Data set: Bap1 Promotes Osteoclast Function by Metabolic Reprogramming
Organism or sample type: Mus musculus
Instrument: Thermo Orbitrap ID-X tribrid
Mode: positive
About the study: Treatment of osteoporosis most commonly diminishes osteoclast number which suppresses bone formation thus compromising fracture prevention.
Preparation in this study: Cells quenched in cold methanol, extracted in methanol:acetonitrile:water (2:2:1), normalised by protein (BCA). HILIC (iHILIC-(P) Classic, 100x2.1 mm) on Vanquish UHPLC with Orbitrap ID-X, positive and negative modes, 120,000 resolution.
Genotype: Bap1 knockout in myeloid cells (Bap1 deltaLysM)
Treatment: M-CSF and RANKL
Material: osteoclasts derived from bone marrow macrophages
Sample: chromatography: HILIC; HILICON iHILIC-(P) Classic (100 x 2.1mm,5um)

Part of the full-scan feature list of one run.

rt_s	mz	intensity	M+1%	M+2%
292	183.043	3.8e4	-	-
292	495.063	3.1e4	-	-
292	553.558	2.1e4	-	-
292	473.554	1.9e4	-	-
292	917.524	1.5e4	120	-
292	135.030	1.4e4	-	-
292	487.324	1.2e4	-	-
294	112.051	1.2e5	-	-
294	203.139	8.0e4	-	-
294	178.107	5.7e4	-	-
294	204.123	5.0e4	-	-
294	153.041	4.8e4	-	-
294	270.064	4.1e4	-	-
294	137.046	4.1e4	-	-
294	334.161	3.5e4	-	-
294	375.187	2.6e4	-	-
294	224.059	2.2e4	-	-
294	268.104	2.2e4	-	-
294	318.166	2.2e4	-	-
294	230.113	1.6e4	-	-
294	139.095	1.6e4	-	-
294	285.096	1.6e4	-	-
294	255.207	1.4e4	-	-
294	384.188	1.0e4	-	-
296	553.298	1.4e5	-	-
296	350.102	1.0e5	-	-
296	289.049	9.2e4	-	-
296	203.103	8.2e4	-	-
296	583.309	8.1e4	26	-
296	555.277	7.7e4	-	-
296	146.081	7.6e4	-	-
296	320.164	7.0e4	-	-
296	306.081	3.7e4	-	-
296	156.102	3.0e4	-	-
296	100.112	2.9e4	-	-
296	142.061	2.7e4	-	-
296	220.118	2.7e4	-	-
296	202.119	2.3e4	-	-
296	200.139	2.3e4	-	-
296	153.054	2.2e4	-	-
296	286.140	1.8e4	-	-
296	187.108	1.6e4	-	-
296	178.123	1.4e4	-	-
296	348.170	1.3e4	-	-
296	127.087	1.1e4	-	-
296	234.078	1.1e4	-	-
298	413.203	1.2e5	-	-
298	132.066	1.0e5	-	-
298	402.144	6.1e4	-	-
298	248.032	5.3e4	-	-
298	190.107	4.9e4	-	-
298	652.375	4.9e4	-	-
298	171.096	4.7e4	-	-
298	290.135	4.2e4	-	-
298	196.181	4.1e4	-	-
298	677.745	3.2e4	-	-
298	93.040	3.2e4	-	-
298	114.055	3.2e4	-	-
298	109.076	2.9e4	-	-
298	156.077	2.6e4	-	-
298	175.054	2.1e4	-	-
298	189.087	2.0e4	-	-
298	152.082	1.6e4	-	-
299	229.155	1.2e5	-	-
299	143.082	1.1e5	-	-
299	269.234	7.5e4	-	-
299	233.113	5.1e4	-	-
299	505.280	4.2e4	-	-
299	106.053	3.0e4	-	-
299	276.144	2.2e4	-	-
301	178.071	9.5e4	-	-
301	557.341	9.4e4	-	-
301	425.177	9.2e4	-	-
301	176.093	8.0e4	-	-
301	276.065	7.4e4	-	-
301	489.303	7.3e4	-	-
301	472.290	7.0e4	-	-
301	194.139	6.7e4	-	-
301	413.176	5.3e4	-	-
301	127.123	4.7e4	-	-
301	226.071	4.0e4	-	-
301	413.090	3.9e4	-	-
301	110.060	3.0e4	-	-
301	152.071	2.4e4	-	-
303	167.034	1.6e5	-	-
303	182.080	1.6e5	-	-
303	179.034	1.6e5	-	-
303	238.071	1.3e5	-	-
303	275.089	8.8e4	-	-
303	327.140	8.8e4	-	-
303	182.045	8.1e4	-	-
303	782.569	7.4e4	32	-
303	184.060	6.1e4	-	-
303	262.129	6.1e4	-	-
303	77.528	6.0e4	-	-
303	77.528	5.9e4	-	-
303	178.050	5.7e4	-	-
303	68.523	5.6e4	-	-
303	166.050	5.5e4	-	-
303	336.110	5.2e4	-	-
